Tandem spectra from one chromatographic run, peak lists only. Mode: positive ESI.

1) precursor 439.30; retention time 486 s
281.333 / 40
307.309 / 43
309.103 / 33
311.225 / 35
335.185 / 66
337.256 / 38
349.179 / 31
351.296 / 79
363.236 / 44
365.300 / 209
375.348 / 46
377.284 / 107
379.213 / 311
380.238 / 47
381.267 / 36
389.207 / 61
393.138 / 66
395.268 / 200
403.210 / 119
407.217 / 1000
408.259 / 107
411.314 / 45
421.238 / 636
422.396 / 109
423.510 / 34

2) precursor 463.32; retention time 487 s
247.203 / 30
319.230 / 30
331.261 / 51
335.228 / 52
349.044 / 44
357.306 / 47
359.259 / 68
361.155 / 70
363.369 / 40
373.105 / 42
375.250 / 93
377.203 / 32
385.287 / 35
387.222 / 67
389.345 / 190
391.409 / 36
399.253 / 32
401.233 / 172
403.276 / 372
405.447 / 43
413.232 / 47
417.427 / 45
419.217 / 468
427.227 / 102
431.267 / 1000
433.332 / 95
435.306 / 72
445.285 / 757
446.441 / 81

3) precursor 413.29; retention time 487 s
281.196 / 30
283.218 / 35
293.123 / 35
301.258 / 252
307.168 / 31
309.283 / 38
311.328 / 30
322.879 / 38
325.271 / 50
335.097 / 55
337.309 / 39
339.206 / 175
341.367 / 43
345.344 / 32
349.245 / 59
351.335 / 53
353.159 / 263
354.280 / 38
355.218 / 30
363.196 / 98
367.286 / 96
369.345 / 165
375.194 / 67
377.180 / 156
381.146 / 1000
382.258 / 61
383.333 / 34
385.351 / 47
395.158 / 736
396.287 / 114
397.061 / 74
404.392 / 33

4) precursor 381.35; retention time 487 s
177.135 / 40
193.094 / 33
205.124 / 36
237.196 / 44
247.073 / 52
253.116 / 39
255.242 / 43
275.226 / 32
277.273 / 62
279.243 / 87
281.246 / 46
289.197 / 38
291.268 / 46
293.282 / 84
295.327 / 67
303.075 / 38
305.209 / 84
307.203 / 243
317.329 / 66
319.253 / 143
321.162 / 527
322.302 / 51
323.260 / 42
325.290 / 39
331.182 / 54
333.259 / 33
335.302 / 95
337.306 / 218
339.139 / 45
345.247 / 134
349.258 / 1000
350.296 / 59
351.313 / 61
353.350 / 80
363.256 / 859
364.359 / 187

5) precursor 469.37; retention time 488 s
309.263 / 41
323.318 / 34
325.247 / 39
333.283 / 38
337.277 / 68
341.321 / 62
351.323 / 49
363.223 / 32
365.204 / 61
367.338 / 60
377.390 / 36
379.352 / 62
381.250 / 97
393.373 / 58
395.262 / 160
396.391 / 64
405.242 / 47
407.271 / 80
409.302 / 260
410.350 / 37
419.322 / 43
423.180 / 61
425.340 / 238
433.281 / 77
437.337 / 1000
438.286 / 61
439.179 / 89
441.056 / 54
451.298 / 786
452.387 / 80

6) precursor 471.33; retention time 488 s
218.988 / 35
283.339 / 39
297.303 / 41
311.275 / 70
323.303 / 50
325.180 / 40
339.032 / 39
343.277 / 63
357.387 / 138
365.287 / 38
367.274 / 57
369.293 / 54
381.252 / 55
383.294 / 144
391.293 / 70
393.368 / 56
395.133 / 60
397.255 / 336
398.353 / 43
401.277 / 43
407.394 / 56
409.178 / 148
411.196 / 349
413.265 / 36
421.311 / 88
425.359 / 82
427.238 / 417
428.283 / 39
435.343 / 219
436.210 / 41
439.269 / 1000
440.182 / 43
441.417 / 101
443.323 / 132
453.228 / 866
454.385 / 115

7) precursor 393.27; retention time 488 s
247.264 / 32
265.123 / 60
289.288 / 36
291.268 / 43
305.180 / 78
307.238 / 31
315.228 / 33
317.240 / 58
318.287 / 44
319.221 / 126
329.205 / 44
331.219 / 75
333.243 / 229
334.287 / 45
335.247 / 32
343.182 / 73
347.221 / 87
349.222 / 215
357.276 / 68
360.261 / 148
361.220 / 1000
362.254 / 32
363.268 / 48
365.249 / 51
375.239 / 583
376.443 / 67

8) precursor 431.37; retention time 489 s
277.241 / 39
285.199 / 42
299.150 / 38
325.084 / 44
328.397 / 43
331.199 / 42
341.316 / 52
343.257 / 83
351.368 / 48
353.350 / 51
355.290 / 63
357.280 / 116
358.321 / 68
359.369 / 43
367.351 / 62
369.335 / 138
370.452 / 55
371.258 / 201
372.290 / 115
373.252 / 58
381.261 / 65
385.256 / 112
386.258 / 75
387.264 / 373
388.263 / 127
393.349 / 51
395.355 / 132
396.333 / 58
399.245 / 1000
400.245 / 337
401.376 / 39
403.296 / 83
413.311 / 783
414.294 / 313
415.470 / 76
422.126 / 40

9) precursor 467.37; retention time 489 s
309.206 / 32
321.048 / 40
323.339 / 33
325.297 / 33
335.261 / 39
339.299 / 53
353.246 / 56
361.244 / 34
363.254 / 62
365.334 / 49
377.391 / 46
379.315 / 120
381.291 / 35
391.381 / 85
393.250 / 182
403.330 / 34
405.255 / 126
407.338 / 341
409.329 / 33
417.191 / 43
421.209 / 53
423.373 / 265
431.233 / 95
435.233 / 1000
437.280 / 37
439.355 / 64
449.259 / 730
450.279 / 71

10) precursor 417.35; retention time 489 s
245.191 / 41
257.059 / 44
263.180 / 39
302.975 / 58
304.130 / 63
324.738 / 50
328.398 / 39
329.293 / 38
335.258 / 44
337.256 / 49
338.212 / 47
340.367 / 63
342.352 / 42
343.310 / 112
344.382 / 145
353.142 / 53
355.315 / 122
356.309 / 68
357.338 / 134
358.325 / 186
359.430 / 64
367.199 / 43
368.419 / 39
371.376 / 99
372.310 / 106
373.322 / 274
374.322 / 145
375.352 / 59
381.338 / 53
385.225 / 1000
386.283 / 510
388.225 / 59
389.402 / 131
390.376 / 79
399.213 / 665
400.243 / 430

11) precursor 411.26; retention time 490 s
277.216 / 31
279.351 / 45
293.262 / 40
295.221 / 31
297.305 / 37
305.278 / 36
307.199 / 65
309.293 / 50
319.250 / 39
321.363 / 65
323.290 / 66
333.278 / 30
335.297 / 59
337.285 / 191
347.260 / 62
349.364 / 86
351.189 / 343
353.232 / 34
361.265 / 62
365.245 / 79
367.297 / 143
375.293 / 103
378.395 / 69
379.335 / 1000
381.344 / 47
383.255 / 47
393.334 / 647
394.329 / 67
402.125 / 32

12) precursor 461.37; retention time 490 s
301.308 / 34
315.188 / 31
329.718 / 33
332.233 / 31
333.336 / 50
335.320 / 32
339.275 / 42
343.217 / 40
356.331 / 41
373.371 / 85
375.181 / 39
383.309 / 38
385.345 / 86
387.228 / 154
388.277 / 99
389.208 / 44
391.233 / 30
399.189 / 90
401.156 / 300
402.270 / 156
403.344 / 46
411.221 / 67
412.294 / 34
415.392 / 73
417.342 / 435
418.400 / 98
419.344 / 57
425.419 / 63
429.227 / 1000
430.337 / 419
432.404 / 41
433.280 / 148
443.367 / 628
444.300 / 199
445.360 / 50

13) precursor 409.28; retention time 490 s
235.271 / 37
275.131 / 42
277.287 / 37
279.211 / 43
293.297 / 36
300.286 / 39
305.318 / 74
307.180 / 46
312.888 / 34
317.115 / 36
321.258 / 83
331.384 / 36
332.287 / 46
333.190 / 94
334.659 / 53
335.294 / 130
336.344 / 39
337.380 / 65
345.271 / 134
346.341 / 57
347.212 / 174
349.244 / 282
350.324 / 90
351.231 / 88
359.321 / 118
363.247 / 132
364.384 / 36
365.260 / 176
373.349 / 136
377.209 / 1000
378.278 / 203
379.264 / 105
380.191 / 37
381.292 / 61
391.240 / 914
392.364 / 243

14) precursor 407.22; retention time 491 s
233.080 / 51
253.220 / 69
267.246 / 52
275.307 / 66
277.119 / 43
279.175 / 94
287.119 / 44
298.120 / 58
304.338 / 66
319.243 / 87
331.209 / 56
332.275 / 121
333.208 / 201
335.209 / 92
343.293 / 94
345.323 / 136
346.746 / 80
347.357 / 256
348.276 / 82
349.287 / 85
357.187 / 122
360.217 / 43
361.173 / 101
362.440 / 60
363.245 / 402
364.394 / 67
365.297 / 44
369.304 / 72
371.275 / 58
375.162 / 1000
376.311 / 183
377.230 / 133
378.312 / 50
379.376 / 190
389.343 / 794
390.418 / 98

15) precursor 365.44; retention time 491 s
219.010 / 32
247.226 / 34
259.173 / 39
261.238 / 30
263.221 / 39
273.125 / 37
277.173 / 60
278.117 / 31
279.232 / 31
281.202 / 36
287.188 / 44
289.242 / 64
291.252 / 138
292.329 / 60
301.201 / 50
303.233 / 103
305.229 / 271
306.309 / 51
307.329 / 46
309.279 / 40
315.238 / 101
319.228 / 80
321.306 / 181
329.252 / 67
333.238 / 1000
334.151 / 82
335.327 / 59
337.150 / 75
347.238 / 788
348.244 / 145
349.286 / 41

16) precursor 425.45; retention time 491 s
235.101 / 30
263.195 / 39
293.171 / 31
297.258 / 51
308.243 / 43
321.184 / 65
335.302 / 40
337.294 / 53
338.367 / 35
344.992 / 48
349.343 / 38
351.209 / 123
352.228 / 73
353.317 / 36
361.236 / 51
363.398 / 91
364.398 / 52
365.227 / 294
366.231 / 145
367.281 / 65
375.228 / 80
379.228 / 52
380.329 / 39
381.295 / 160
382.373 / 55
389.382 / 115
390.372 / 72
393.243 / 1000
394.277 / 460
395.283 / 31
396.415 / 42
397.449 / 45
407.281 / 695
408.361 / 324
409.436 / 38
416.180 / 60

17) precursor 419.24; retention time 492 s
229.117 / 50
273.221 / 30
291.250 / 59
303.247 / 31
315.194 / 47
317.232 / 53
331.250 / 106
339.339 / 33
343.098 / 68
344.295 / 52
345.238 / 131
347.316 / 42
355.367 / 53
357.264 / 97
358.435 / 61
359.261 / 226
361.338 / 36
369.326 / 86
373.354 / 96
374.419 / 51
375.321 / 379
383.344 / 97
386.415 / 197
387.272 / 1000
388.340 / 50
389.351 / 40
391.325 / 69
401.292 / 646
402.413 / 76
409.896 / 45

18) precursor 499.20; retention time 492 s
341.365 / 37
349.173 / 39
353.341 / 51
367.289 / 45
379.016 / 54
382.686 / 35
385.356 / 36
395.161 / 46
397.315 / 43
407.313 / 61
409.270 / 76
410.415 / 43
411.420 / 70
423.262 / 59
424.293 / 96
425.379 / 180
434.824 / 45
435.442 / 34
437.309 / 126
438.287 / 66
439.376 / 288
441.300 / 40
449.297 / 107
453.405 / 51
454.372 / 38
455.328 / 288
461.231 / 61
463.420 / 187
464.380 / 32
467.392 / 1000
468.772 / 39
469.503 / 35
471.387 / 60
480.343 / 206
481.315 / 739
482.489 / 131

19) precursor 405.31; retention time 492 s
215.079 / 46
277.151 / 30
287.195 / 31
288.290 / 38
291.302 / 33
301.167 / 45
303.292 / 39
319.274 / 31
327.052 / 35
329.288 / 40
330.335 / 32
331.312 / 120
333.334 / 51
341.286 / 55
343.251 / 101
345.213 / 242
346.242 / 116
347.276 / 53
355.254 / 85
359.080 / 87
360.274 / 49
361.265 / 332
362.360 / 53
363.180 / 36
369.186 / 103
373.232 / 1000
374.282 / 197
375.371 / 46
376.197 / 37
377.318 / 88
387.235 / 765
388.346 / 242
389.363 / 52

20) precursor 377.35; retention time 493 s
217.218 / 33
219.082 / 32
237.050 / 34
245.223 / 34
249.133 / 56
251.150 / 37
259.238 / 45
262.253 / 36
277.339 / 40
285.215 / 66
289.314 / 91
301.171 / 71
303.348 / 148
305.316 / 50
313.113 / 66
315.326 / 107
317.176 / 343
318.264 / 60
319.249 / 49
327.231 / 72
331.244 / 121
332.257 / 32
333.319 / 248
334.320 / 43
335.288 / 51
341.211 / 108
345.182 / 1000
346.357 / 72
347.371 / 41
349.288 / 104
359.259 / 648
360.328 / 80

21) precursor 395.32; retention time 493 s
261.120 / 30
263.277 / 50
275.222 / 46
279.236 / 40
281.208 / 35
291.186 / 35
295.311 / 33
303.262 / 40
305.203 / 55
307.255 / 89
317.176 / 52
321.219 / 121
322.281 / 61
323.315 / 47
331.171 / 60
333.250 / 73
334.321 / 51
335.215 / 285
336.253 / 59
337.281 / 45
339.253 / 33
345.238 / 132
349.334 / 121
350.316 / 33
351.217 / 192
352.305 / 69
359.263 / 68
363.181 / 1000
364.190 / 215
365.395 / 32
367.191 / 53
368.303 / 33
377.267 / 634
378.307 / 202

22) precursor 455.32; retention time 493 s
321.239 / 30
323.321 / 62
327.230 / 37
349.085 / 30
351.305 / 55
353.300 / 69
365.251 / 34
367.297 / 61
379.324 / 34
381.258 / 171
391.262 / 44
393.304 / 94
394.352 / 34
395.281 / 269
396.283 / 46
405.259 / 109
409.220 / 56
411.185 / 204
412.353 / 39
419.302 / 144
420.303 / 31
423.223 / 1000
424.268 / 97
427.393 / 32
437.356 / 741
438.342 / 110

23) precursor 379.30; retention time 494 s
235.116 / 31
247.247 / 46
249.258 / 37
251.280 / 32
261.313 / 49
275.249 / 46
287.293 / 47
289.265 / 40
291.150 / 152
301.253 / 50
303.220 / 64
305.302 / 159
311.157 / 35
315.256 / 54
317.280 / 132
319.185 / 295
321.328 / 94
329.357 / 61
333.395 / 98
335.280 / 278
337.297 / 34
343.338 / 84
347.242 / 1000
348.340 / 42
349.344 / 54
351.248 / 92
361.260 / 996
362.439 / 99

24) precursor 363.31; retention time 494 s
175.960 / 46
205.152 / 50
215.135 / 32
223.189 / 57
231.188 / 54
239.263 / 33
243.288 / 49
245.247 / 43
246.135 / 43
248.255 / 42
249.253 / 89
257.084 / 34
261.177 / 121
263.198 / 52
273.285 / 44
275.158 / 40
277.277 / 41
283.229 / 30
289.156 / 145
293.185 / 41
301.287 / 118
303.163 / 446
304.346 / 69
305.316 / 84
313.183 / 125
317.365 / 148
318.319 / 31
320.212 / 41
321.224 / 90
327.375 / 77
331.256 / 1000
332.198 / 72
333.308 / 34
335.251 / 129
345.237 / 824
346.355 / 90

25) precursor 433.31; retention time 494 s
305.303 / 48
317.243 / 42
329.335 / 50
331.297 / 50
341.276 / 32
345.315 / 114
357.210 / 65
359.306 / 100
361.323 / 32
369.138 / 53
371.313 / 125
373.253 / 196
374.271 / 85
375.339 / 39
383.253 / 63
387.343 / 73
389.217 / 355
390.332 / 32
397.339 / 113
401.237 / 1000
402.253 / 118
403.367 / 55
405.323 / 55
415.248 / 714
416.274 / 129
417.353 / 32

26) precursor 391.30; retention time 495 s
149.112 / 49
263.159 / 54
277.203 / 34
299.154 / 44
301.361 / 33
303.301 / 60
307.283 / 35
315.273 / 48
317.234 / 128
318.259 / 48
319.304 / 65
327.263 / 60
329.301 / 107
331.303 / 218
332.295 / 70
333.328 / 36
341.212 / 114
345.265 / 124
347.420 / 227
349.219 / 46
355.262 / 87
359.230 / 1000
360.298 / 190
361.199 / 58
363.325 / 79
373.265 / 640
374.289 / 176

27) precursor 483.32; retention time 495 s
293.106 / 39
307.120 / 37
321.124 / 31
323.240 / 37
335.160 / 30
337.294 / 40
339.308 / 31
355.323 / 39
369.170 / 31
379.244 / 81
381.335 / 31
393.305 / 56
395.394 / 88
407.307 / 40
409.252 / 194
419.255 / 63
421.235 / 93
423.253 / 306
433.251 / 60
437.221 / 49
439.357 / 222
447.321 / 85
451.259 / 1000
452.412 / 69
453.414 / 62
455.403 / 58
465.287 / 646
466.397 / 37

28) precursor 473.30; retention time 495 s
301.237 / 43
303.137 / 33
313.278 / 31
319.276 / 53
327.307 / 38
343.289 / 40
345.154 / 50
359.217 / 44
369.444 / 42
371.309 / 46
373.231 / 34
381.260 / 62
383.291 / 31
385.263 / 68
395.265 / 40
397.221 / 69
399.315 / 137
401.288 / 62
409.333 / 38
411.415 / 89
413.347 / 173
417.238 / 32
423.240 / 81
427.254 / 86
428.732 / 53
429.404 / 380
431.887 / 32
435.210 / 37
437.345 / 124
441.231 / 1000
442.364 / 76
445.289 / 132
455.222 / 821
456.281 / 83

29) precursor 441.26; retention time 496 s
323.220 / 35
337.218 / 34
339.378 / 33
353.365 / 39
365.294 / 37
367.250 / 128
377.331 / 68
379.275 / 62
381.285 / 206
391.318 / 53
395.280 / 72
397.341 / 167
405.311 / 96
409.162 / 1000
410.227 / 31
411.377 / 44
413.269 / 48
422.452 / 172
423.328 / 630
424.356 / 66
432.027 / 42

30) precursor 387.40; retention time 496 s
233.090 / 66
258.232 / 43
267.186 / 49
272.287 / 42
273.234 / 42
283.175 / 85
284.254 / 62
285.215 / 77
287.280 / 61
289.272 / 44
295.240 / 70
299.142 / 126
301.118 / 42
303.264 / 54
309.361 / 59
311.315 / 81
313.268 / 168
314.221 / 75
315.320 / 47
325.176 / 137
327.325 / 332
328.300 / 84
329.224 / 81
332.338 / 51
337.148 / 45
341.326 / 151
342.307 / 75
343.237 / 321
344.356 / 76
351.286 / 193
355.190 / 1000
356.275 / 170
357.252 / 70
359.270 / 220
369.208 / 731
370.334 / 115

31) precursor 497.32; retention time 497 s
307.256 / 34
351.223 / 48
353.318 / 57
365.205 / 48
367.234 / 65
369.349 / 36
379.377 / 33
381.110 / 41
391.280 / 36
393.337 / 95
395.321 / 46
407.184 / 40
409.358 / 77
411.326 / 36
423.216 / 213
433.455 / 80
435.307 / 152
437.263 / 319
439.277 / 32
447.220 / 80
451.216 / 52
453.336 / 187
454.351 / 31
461.451 / 81
465.250 / 1000
466.497 / 44
467.410 / 56
469.275 / 44
479.217 / 602
480.289 / 53
488.239 / 34

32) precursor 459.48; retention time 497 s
315.283 / 48
327.219 / 47
328.227 / 36
331.232 / 56
332.296 / 44
355.246 / 70
357.312 / 52
371.257 / 104
372.375 / 46
382.337 / 42
383.309 / 80
385.307 / 130
386.370 / 50
387.300 / 35
395.394 / 53
396.731 / 38
397.360 / 84
398.478 / 71
399.242 / 224
400.321 / 141
401.300 / 45
409.288 / 61
413.343 / 60
414.394 / 115
415.320 / 334
416.369 / 141
423.266 / 124
424.323 / 70
427.286 / 1000
428.300 / 404
429.415 / 59
431.382 / 73
432.285 / 44
441.312 / 760
442.377 / 375
443.374 / 72

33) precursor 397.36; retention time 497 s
293.225 / 44
295.303 / 35
307.302 / 47
309.091 / 83
319.160 / 43
321.262 / 47
323.195 / 167
329.157 / 31
333.238 / 59
335.281 / 58
337.170 / 278
338.267 / 36
347.275 / 117
351.338 / 72
353.297 / 118
361.225 / 101
365.213 / 1000
366.238 / 73
367.330 / 42
369.273 / 73
379.222 / 668
380.273 / 120
388.125 / 36

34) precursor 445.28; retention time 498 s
297.244 / 74
301.157 / 99
313.207 / 32
317.307 / 39
327.149 / 30
341.217 / 36
343.260 / 38
357.326 / 66
359.283 / 31
369.288 / 44
371.270 / 106
381.232 / 46
383.342 / 142
385.213 / 188
386.336 / 30
387.318 / 38
395.400 / 35
399.304 / 65
401.272 / 329
402.324 / 38
407.253 / 38
409.264 / 108
413.261 / 1000
414.340 / 49
415.351 / 75
417.416 / 93
427.330 / 633
428.369 / 117
429.303 / 68
435.873 / 31

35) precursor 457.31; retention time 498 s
325.174 / 46
327.237 / 34
355.385 / 36
367.326 / 42
369.272 / 69
381.274 / 37
383.250 / 159
393.332 / 64
395.283 / 78
397.261 / 197
398.310 / 42
407.278 / 96
411.331 / 31
412.749 / 43
413.373 / 161
414.412 / 31
419.264 / 36
420.499 / 31
421.299 / 153
425.200 / 1000
426.241 / 67
429.462 / 50
439.197 / 755
440.363 / 126
441.413 / 33

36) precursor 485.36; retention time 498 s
241.225 / 33
281.278 / 33
299.182 / 61
313.274 / 47
340.350 / 39
343.312 / 33
354.811 / 56
357.283 / 55
367.388 / 31
369.133 / 43
375.376 / 34
381.360 / 50
393.316 / 36
394.656 / 33
397.343 / 80
409.226 / 46
411.338 / 192
413.434 / 34
421.304 / 119
423.241 / 122
424.759 / 43
425.378 / 225
426.245 / 37
427.276 / 47
435.325 / 65
439.300 / 53
441.305 / 277
442.400 / 64
447.443 / 45
449.354 / 203
453.288 / 1000
454.228 / 70
455.271 / 49
457.344 / 82
467.295 / 817
468.405 / 184

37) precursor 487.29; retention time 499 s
359.243 / 65
367.283 / 36
371.323 / 34
372.453 / 66
373.340 / 169
385.246 / 42
397.272 / 31
399.286 / 80
405.176 / 49
411.301 / 70
413.375 / 148
415.219 / 34
423.361 / 58
425.289 / 151
426.874 / 105
427.485 / 182
429.319 / 67
437.206 / 74
441.411 / 121
443.298 / 350
445.365 / 69
449.278 / 36
451.411 / 161
455.203 / 1000
456.400 / 60
457.317 / 50
458.401 / 31
459.391 / 100
468.702 / 141
469.342 / 634
470.386 / 95
471.342 / 36
472.180 / 33

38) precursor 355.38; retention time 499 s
155.143 / 40
173.107 / 45
202.094 / 46
209.945 / 39
235.248 / 82
239.134 / 62
241.096 / 49
244.241 / 39
249.209 / 70
254.992 / 42
256.300 / 55
267.178 / 188
268.223 / 105
275.314 / 94
277.270 / 126
281.308 / 284
282.246 / 63
283.015 / 76
285.046 / 94
286.083 / 39
291.230 / 72
295.194 / 458
296.219 / 104
297.262 / 98
305.217 / 150
309.251 / 192
311.365 / 118
313.277 / 77
323.198 / 1000
324.281 / 95
327.266 / 352
328.210 / 59
337.234 / 691
338.216 / 219
339.842 / 90
346.828 / 43

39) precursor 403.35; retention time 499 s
168.946 / 87
187.108 / 49
205.213 / 52
213.012 / 64
247.152 / 51
253.285 / 48
259.163 / 46
265.254 / 40
275.326 / 56
301.257 / 61
315.225 / 84
325.135 / 53
326.300 / 41
327.200 / 84
328.221 / 74
329.317 / 147
330.272 / 150
335.393 / 47
341.223 / 45
343.156 / 335
344.171 / 153
345.193 / 42
346.340 / 67
353.257 / 67
357.121 / 155
358.366 / 139
359.138 / 345
360.354 / 229
361.363 / 43
367.316 / 71
371.240 / 1000
372.275 / 551
373.378 / 55
375.151 / 317
385.268 / 923
386.332 / 445

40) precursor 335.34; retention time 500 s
175.022 / 35
188.147 / 45
189.239 / 36
190.891 / 46
209.042 / 40
223.191 / 33
225.235 / 32
229.227 / 48
233.208 / 50
245.227 / 37
247.061 / 115
248.071 / 33
257.117 / 63
261.329 / 140
262.119 / 34
263.093 / 44
271.295 / 31
273.218 / 74
275.278 / 295
276.112 / 73
277.169 / 43
278.285 / 46
279.225 / 82
282.143 / 48
285.113 / 71
289.356 / 76
290.327 / 34
291.297 / 214
299.288 / 105
303.205 / 1000
305.340 / 36
306.285 / 30
307.338 / 159
317.222 / 585
318.252 / 120

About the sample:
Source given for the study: uncultured eukaryote
MS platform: LTQ XL
Preparation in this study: Seawater dissolved organic matter extracted on PPL resin, eluted with methanol; LTQ XL mass spectrometry.
Setting: pier seawater
Method: LTQ XL
Extract: PPL resin solid-phase extraction, methanol eluate
Material: marine dissolved organic matter from seawater
Title: SIO Pierwater Marine DOM extract by PPL Resin
Tags: Marine DOM
